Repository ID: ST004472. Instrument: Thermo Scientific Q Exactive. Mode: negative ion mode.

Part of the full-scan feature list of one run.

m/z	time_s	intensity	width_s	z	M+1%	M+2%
286.098	142	1.2e5	2	-	-	-
370.169	142	1.2e5	2	-	-	-
288.609	142	9.2e5	5	2	39	-
312.298	142	8.9e5	5	-	-	-
320.169	142	8.4e5	5	-	-	-
607.472	142	7.3e5	3	1	47	-
335.295	142	6.0e5	6	-	-	-
295.103	142	5.1e5	9	-	-	-
335.152	142	5.0e5	6	2	44	-
633.488	142	4.4e5	3	1	51	-
263.013	142	3.8e5	7	-	-	-
457.153	142	3.2e5	6	-	-	-
593.550	142	2.8e5	4	-	-	-
654.302	142	2.8e5	4	-	-	-
605.456	142	2.2e5	2	-	-	-
650.277	142	1.8e5	3	-	-	-
629.457	142	1.5e5	3	-	-	-
299.259	143	3.7e5	5	-	-	-
421.298	143	3.0e5	4	-	-	-
615.535	143	2.8e5	2	1	50	-
637.282	143	2.6e5	8	-	-	-
355.167	143	2.5e5	1	-	-	-
481.282	143	2.2e5	6	-	-	-
801.492	143	2.1e5	3	-	-	-
138.056	143	2.0e5	4	-	-	-
649.613	143	1.7e5	2	-	-	-
785.496	143	1.6e5	5	-	-	-
255.992	143	1.6e5	1	-	-	-
582.553	143	1.6e5	2	-	-	-
73.250	143	1.5e5	3	-	-	-
342.176	143	1.5e5	2	-	-	-
363.209	143	2.5e5	5	-	-	-
365.267	143	2.3e5	2	-	-	-
370.154	143	2.2e5	7	-	-	-
333.270	143	1.9e5	5	-	-	-
585.488	143	9.9e5	4	1	45	-
344.287	143	6.5e5	6	-	-	-
589.519	143	4.9e5	4	-	-	-
96.960	143	3.8e5	4	-	-	-
591.535	143	3.2e5	3	-	-	-
199.097	143	3.0e5	4	-	-	-
594.553	143	2.4e5	2	-	-	-
112.971	143	2.2e5	2	-	-	-
489.325	143	2.0e5	6	-	-	-
306.242	143	1.9e5	5	-	-	-
480.278	144	8.1e5	4	-	-	-
327.959	144	7.3e5	5	-	-	-
613.519	144	7.2e5	4	1	63	-
315.233	144	6.8e5	5	-	-	-
217.017	144	4.5e5	6	-	-	-
576.229	144	3.0e5	4	-	-	-
348.159	144	2.4e5	4	-	-	-
296.118	144	2.4e5	4	-	-	-
299.285	144	2.2e5	2	-	-	-
255.124	144	4.2e5	5	-	-	-
553.519	144	3.9e5	4	-	-	-
609.487	144	3.9e5	4	1	59	-
511.272	144	3.7e5	6	-	-	-
581.551	144	2.9e5	3	-	-	-
233.012	144	2.5e5	3	-	-	-
317.249	144	2.2e5	7	-	-	-
259.969	144	1.9e5	3	-	-	-
84.951	144	1.8e5	2	-	-	-
276.029	144	1.8e5	2	-	-	-
236.104	144	1.4e5	3	-	-	-
255.132	144	8.0e5	5	2	32	-
294.619	144	6.9e5	7	-	-	-
561.488	144	6.1e5	4	-	-	-
182.046	144	6.0e5	8	-	-	-
583.472	144	6.0e5	4	1	48	-
626.270	144	5.1e5	9	1	42	-
377.236	144	4.6e5	5	-	-	-
95.952	144	4.1e5	5	-	-	-
300.200	144	3.2e5	2	-	-	-
316.633	144	3.2e5	3	3	74	-
293.248	144	2.9e5	6	-	-	-
309.170	144	2.8e5	5	-	-	-
124.991	144	2.7e5	10	-	-	-
446.326	144	2.7e5	4	-	-	-
321.172	144	2.4e5	5	-	-	-
554.522	144	2.4e5	3	-	-	-
421.271	144	2.3e5	4	-	-	-
529.283	144	2.2e5	4	-	-	-
339.253	144	2.0e5	5	-	-	-
249.185	144	1.6e5	2	-	-	-
341.269	144	4.0e5	4	-	-	-
403.288	144	3.0e5	5	-	-	-
303.607	144	2.7e5	2	-	-	-
444.163	144	2.6e5	3	-	-	-
349.167	144	2.5e5	4	-	-	-
80.965	144	2.2e5	3	-	-	-
457.331	144	2.0e5	6	-	-	-
254.623	145	9.0e5	6	-	-	-
235.170	145	4.4e5	6	-	-	-
82.954	145	4.1e5	4	-	-	-
286.184	145	2.9e5	3	-	-	-
122.975	145	2.5e5	3	-	-	-
277.028	145	2.2e5	8	-	-	-
240.016	145	1.6e5	5	-	-	-
331.190	145	1.6e5	6	-	-	-
559.472	145	6.4e5	4	1	38	-
393.240	145	5.3e5	5	-	-	-
380.255	145	4.9e5	5	-	-	-
290.119	145	4.3e5	3	-	-	-
381.058	145	3.3e5	6	-	-	-
163.040	145	2.9e5	4	-	-	-
562.491	145	2.8e5	2	-	-	-
525.488	145	2.6e5	3	-	-	-
275.045	145	2.5e5	3	-	-	-
166.062	145	1.8e5	4	-	-	-
267.232	145	9.4e5	5	1	19	-
578.245	145	5.1e5	5	1	41	-
100.004	145	3.1e5	86	-	-	-
399.089	145	3.1e5	4	-	-	-
326.121	145	2.9e5	5	-	-	-
487.342	145	2.6e5	4	-	-	-
171.102	145	2.4e5	6	-	-	-
366.210	145	2.3e5	2	-	-	-
569.278	145	1.9e5	4	-	-	-
239.996	145	1.9e5	1	-	-	-
239.108	145	1.8e5	2	-	-	-
301.129	145	1.8e5	4	-	-	-
187.097	146	1.5e5	3	-	-	-
275.201	146	3.4e5	5	-	-	-
375.220	146	3.1e5	5	-	-	-
251.012	146	2.5e5	7	-	-	-
239.201	146	2.3e5	5	-	-	-
351.220	146	9.6e5	5	1	21	-
283.156	146	3.7e5	6	-	-	-
384.311	146	1.8e5	3	-	-	-
247.170	146	1.7e5	5	-	-	-
152.035	146	1.6e5	6	-	-	-
143.071	146	1.5e5	21	-	-	-
280.138	147	8.4e5	5	1	27	-
289.616	147	7.7e5	6	-	-	-
254.221	147	6.1e5	5	-	-	-
348.679	147	5.9e5	6	-	-	-
328.664	147	5.1e5	12	-	-	-
249.150	147	4.1e5	4	-	-	-
271.228	147	2.7e5	2	-	-	-
485.326	147	2.3e5	5	-	-	-
149.024	147	2.1e5	3	-	-	-
670.296	147	1.9e5	4	-	-	-
393.267	147	1.5e5	5	-	-	-
357.149	147	5.2e5	5	-	-	-
255.630	147	4.3e5	3	2	38	-
272.168	147	3.0e5	4	-	-	-
501.215	147	2.7e5	4	-	-	-
251.201	147	2.6e5	4	-	-	-
451.150	147	2.3e5	7	-	-	-
263.130	147	2.1e5	3	-	-	-
404.150	147	2.0e5	6	-	-	-
668.280	147	2.0e5	2	-	-	-
595.272	147	1.8e5	3	-	-	-
359.180	147	1.5e5	4	-	-	-
340.137	147	1.4e5	2	-	-	-
486.330	147	1.4e5	2	-	-	-
289.623	147	4.6e5	2	-	-	-
256.108	147	3.1e5	4	-	-	-
225.186	147	2.5e5	5	-	-	-
263.140	147	2.0e5	4	-	-	-
399.184	147	1.8e5	5	-	-	-
224.173	147	1.8e5	4	-	-	-
293.611	147	1.6e5	7	-	-	-
172.957	147	1.6e5	16	-	-	-
303.607	147	1.5e5	3	-	-	-
120.901	147	1.2e5	11	-	-	-
83.025	147	6.8e5	2	-	-	-
207.139	147	2.3e5	3	-	-	-
220.146	147	1.6e5	4	-	-	-
187.134	147	1.2e5	6	-	-	-
623.304	147	1.2e5	6	-	-	-
223.098	147	1.2e5	3	-	-	-
195.139	148	6.4e5	5	-	-	-
236.105	148	5.2e5	4	-	-	-
291.124	148	4.8e5	5	-	-	-
356.172	148	4.1e5	6	-	-	-
390.161	148	1.4e5	3	-	-	-
300.619	148	1.2e5	2	-	-	-
367.042	148	1.2e5	5	-	-	-
355.167	148	1.2e5	6	-	-	-
223.170	148	9.0e5	4	-	-	-
258.153	148	7.2e5	5	1	19	-
367.165	148	2.0e5	4	-	-	-
341.003	148	1.9e5	6	-	-	-
352.158	148	1.8e5	4	-	-	-
552.298	148	1.7e5	4	-	-	-
239.165	148	1.4e5	5	-	-	-
86.025	148	1.2e5	15	-	-	-
545.314	148	3.1e5	6	1	49	-
258.991	148	2.7e5	5	-	-	-
557.456	148	1.9e5	6	-	-	-
180.030	148	1.9e5	16	-	-	-
449.150	148	1.2e5	2	-	-	-
213.186	149	9.9e5	5	1	19	-
221.154	149	5.5e5	5	-	-	-
356.676	149	1.4e5	5	-	-	-
321.243	149	1.2e5	9	-	-	-
401.200	149	6.3e5	6	1	26	-
293.139	149	2.5e5	8	-	-	-
314.582	149	2.2e5	5	-	-	-
221.104	149	1.3e5	16	-	-	-
531.299	150	8.5e5	9	1	30	-
221.082	150	6.5e5	5	-	-	-
193.123	150	3.4e5	5	-	-	-
334.162	150	2.5e5	6	-	-	-
273.091	150	1.8e5	6	-	-	-
284.424	150	1.2e5	4	-	-	-
358.172	150	1.1e5	10	-	-	-
357.101	150	5.1e5	5	1	16	-
283.987	150	1.6e5	7	-	-	-
527.268	150	1.2e5	11	-	-	-
378.167	150	1.1e5	6	-	-	-
315.196	151	7.1e5	6	-	-	-
283.116	151	3.7e5	6	-	-	-
255.106	151	2.4e5	3	-	-	-
387.238	151	3.7e5	6	-	-	-
197.154	151	2.3e5	7	-	-	-
297.109	151	1.8e5	8	-	-	-
340.161	151	1.4e5	7	-	-	-
342.174	151	1.2e5	4	-	-	-
283.108	151	3.7e5	4	-	-	-
276.029	151	3.4e5	5	-	-	-
317.212	151	3.4e5	8	1	33	-
327.154	152	4.3e5	6	2	41	-
319.227	152	3.4e5	11	1	23	-
316.200	152	1.5e5	5	-	-	-
297.146	152	1.3e5	5	-	-	-
240.106	152	5.1e5	6	-	-	-
417.195	152	3.1e5	7	1	22	-
244.101	152	1.3e5	5	-	-	-
293.212	153	1.7e5	8	-	-	-
230.122	153	3.2e5	6	-	-	-
679.317	153	2.0e5	6	1	39	-
350.174	153	1.3e5	9	-	-	-
639.298	153	1.2e5	5	-	-	-
473.247	153	1.9e5	5	2	59	-
329.170	154	7.9e5	8	2	35	-
185.154	154	7.6e5	6	-	-	-
594.240	154	7.3e5	5	1	34	-
297.614	154	6.7e5	6	2	36	-
474.256	154	2.8e5	5	2	52	-
485.249	154	2.6e5	6	2	73	-
329.086	154	2.3e5	6	-	-	-
475.264	154	2.0e5	5	-	-	-
508.303	154	2.0e5	5	-	-	-
415.321	154	1.6e5	5	-	-	-
257.175	154	1.6e5	6	-	-	-
415.143	154	1.3e5	7	-	-	-
549.103	154	1.1e5	5	-	-	-
299.259	154	9.9e5	7	1	20	-
263.130	154	5.0e5	8	2	31	-
274.048	154	3.5e5	5	2	32	-
255.197	154	2.9e5	5	-	-	-
363.165	154	2.6e5	7	2	47	-
274.099	154	2.3e5	6	2	28	-
169.123	154	2.0e5	8	-	-	-
694.273	154	2.0e5	6	-	-	-
222.091	154	1.9e5	9	-	-	-
443.353	154	1.7e5	4	-	-	-
374.139	154	1.3e5	12	-	-	-
462.758	154	6.4e5	5	2	35	-
698.290	154	1.2e5	11	-	-	-
605.405	155	1.5e5	4	1	52	-
178.051	155	1.4e5	6	-	-	-
264.138	155	2.5e5	7	-	-	-
441.337	155	2.3e5	3	-	-	-
372.160	155	1.9e5	7	1	32	-
178.844	155	1.8e5	8	-	-	-
362.172	155	1.5e5	5	-	-	-
449.248	155	1.5e5	6	2	44	-
460.241	155	1.2e5	7	-	-	-
188.035	156	6.9e5	11	1	13	-
134.061	156	1.2e5	6	-	-	-
695.239	156	5.9e5	5	1	34	-
343.149	156	5.6e5	8	2	38	-
295.228	156	4.0e5	8	-	-	-
448.241	156	2.6e5	6	2	56	-
241.181	156	1.8e5	6	-	-	-
361.238	156	1.6e5	7	-	-	-
331.191	156	1.5e5	9	-	-	-
364.172	156	1.3e5	8	-	-	-
282.096	156	1.3e5	7	-	-	-
155.107	156	7.0e5	6	1	11	-
140.919	156	3.8e5	7	-	-	-
347.116	156	3.2e5	5	2	31	-
250.145	156	2.6e5	8	-	-	-
521.384	156	1.8e5	7	-	-	-
309.243	156	1.7e5	6	-	-	-
253.144	157	9.0e5	6	-	-	-
216.106	157	4.2e5	5	1	16	-
142.917	157	3.8e5	7	-	-	-
127.076	157	1.4e5	16	-	-	-
429.337	157	3.1e5	6	-	-	-
153.092	157	2.4e5	6	-	-	-
283.107	157	1.7e5	6	-	-	-
390.240	157	1.7e5	7	-	-	-
351.164	157	1.6e5	8	-	-	-
209.154	158	3.9e5	6	-	-	-
166.044	158	3.4e5	7	-	-	-
259.075	158	1.9e5	7	-	-	-
254.148	158	1.6e5	5	-	-	-
263.165	158	1.4e5	8	-	-	-
166.040	158	8.5e5	7	-	-	-
627.520	158	4.1e5	6	1	42	-
225.062	158	2.8e5	7	-	-	-
95.025	158	2.7e5	19	-	-	-
150.009	158	1.4e5	7	-	-	-
271.228	159	8.0e5	6	1	18	-
167.037	159	5.2e5	7	-	-	-
283.080	159	4.7e5	6	-	-	-
655.551	159	4.3e5	6	1	40	-
402.020	159	2.4e5	7	-	-	-
469.226	159	1.3e5	8	-	-	-
265.181	159	4.6e5	4	-	-	-
335.222	159	2.1e5	9	-	-	-
365.117	159	5.1e5	5	-	-	-
443.247	159	4.6e5	7	1	30	-
164.035	159	2.8e5	7	-	-	-
192.049	160	7.3e5	5	1	12	-
327.174	160	2.6e5	4	-	-	-
356.157	160	1.6e5	7	-	-	-
403.191	160	3.4e5	7	1	28	-
311.222	160	3.1e5	8	-	-	-
88.004	160	2.9e5	5	-	-	-
219.175	160	2.2e5	6	-	-	-
289.101	160	2.1e5	6	-	-	-
141.092	160	1.9e5	7	-	-	-
387.097	160	1.7e5	7	-	-	-
95.980	160	1.2e5	14	-	-	-
329.154	160	7.7e5	5	1	23	-
357.149	160	5.4e5	7	1	25	-
396.348	160	4.0e5	4	1	35	-
119.050	160	3.1e5	5	-	-	-
242.176	160	2.8e5	5	-	-	-
343.993	160	2.1e5	5	-	-	-
511.255	160	2.0e5	4	-	-	-
345.149	160	2.0e5	5	-	-	-
299.044	160	1.8e5	5	-	-	-
74.990	160	1.7e5	4	-	-	-
118.030	160	1.3e5	11	-	-	-
366.121	160	1.2e5	3	-	-	-
163.076	161	4.9e5	5	-	-	-
345.185	161	3.6e5	6	-	-	-
145.087	161	1.9e5	4	-	-	-
253.087	161	1.5e5	8	-	-	-
141.017	161	4.3e5	23	-	-	-
361.180	161	3.9e5	4	-	-	-
269.118	161	2.6e5	4	-	-	-
180.842	161	1.8e5	8	-	-	-
434.006	161	1.7e5	5	-	-	-
367.212	161	1.6e5	5	-	-	-
241.039	161	1.4e5	4	-	-	-
209.097	161	1.2e5	4	-	-	-
221.154	161	8.2e5	4	1	21	-
373.045	161	4.3e5	5	1	31	-
298.046	161	2.0e5	4	-	-	-
227.165	161	1.8e5	4	-	-	-
215.092	161	1.4e5	5	-	-	-
372.065	161	1.4e5	3	-	-	-
300.987	161	8.6e5	3	-	-	-
237.092	161	6.1e5	5	-	-	-
510.253	161	5.5e5	8	-	-	-
479.373	161	2.9e5	5	1	37	-
389.175	161	2.4e5	4	-	-	-
433.226	161	2.2e5	3	-	-	-
228.160	161	1.6e5	6	-	-	-
199.134	161	1.5e5	6	-	-	-
447.358	161	1.5e5	3	-	-	-
639.556	161	1.4e5	3	-	-	-
475.234	161	1.3e5	2	-	-	-
191.107	161	1.2e5	10	-	-	-
223.076	161	1.2e5	4	-	-	-
269.610	162	8.5e5	6	-	-	-
641.572	162	8.4e5	6	1	42	-
515.431	162	4.6e5	3	1	37	-
461.118	162	4.2e5	3	1	38	108
560.398	162	3.8e5	6	1	43	-
379.015	162	2.8e5	4	-	-	-
299.026	162	2.7e5	5	-	-	-
85.029	162	2.5e5	6	-	-	-
467.242	162	2.3e5	4	-	-	-
194.905	162	2.2e5	1	-	-	-
359.046	162	2.0e5	2	-	-	-
745.283	162	2.0e5	3	-	-	-
83.014	162	1.9e5	6	-	-	-
283.191	162	1.6e5	10	-	-	-
637.540	162	1.3e5	3	-	-	-
362.184	162	1.3e5	4	-	-	-
229.108	162	1.2e5	3	-	-	-
283.987	162	1.2e5	3	-	-	-
359.165	162	6.2e5	5	1	35	-
301.166	162	5.7e5	3	-	-	-
371.065	162	5.2e5	5	-	-	-
200.075	162	4.2e5	4	-	-	-
456.167	162	4.1e5	3	-	-	-
151.040	162	2.3e5	4	-	-	-
405.303	162	1.5e5	2	-	-	-
224.165	162	1.4e5	2	-	-	-
613.262	162	1.3e5	2	-	-	-
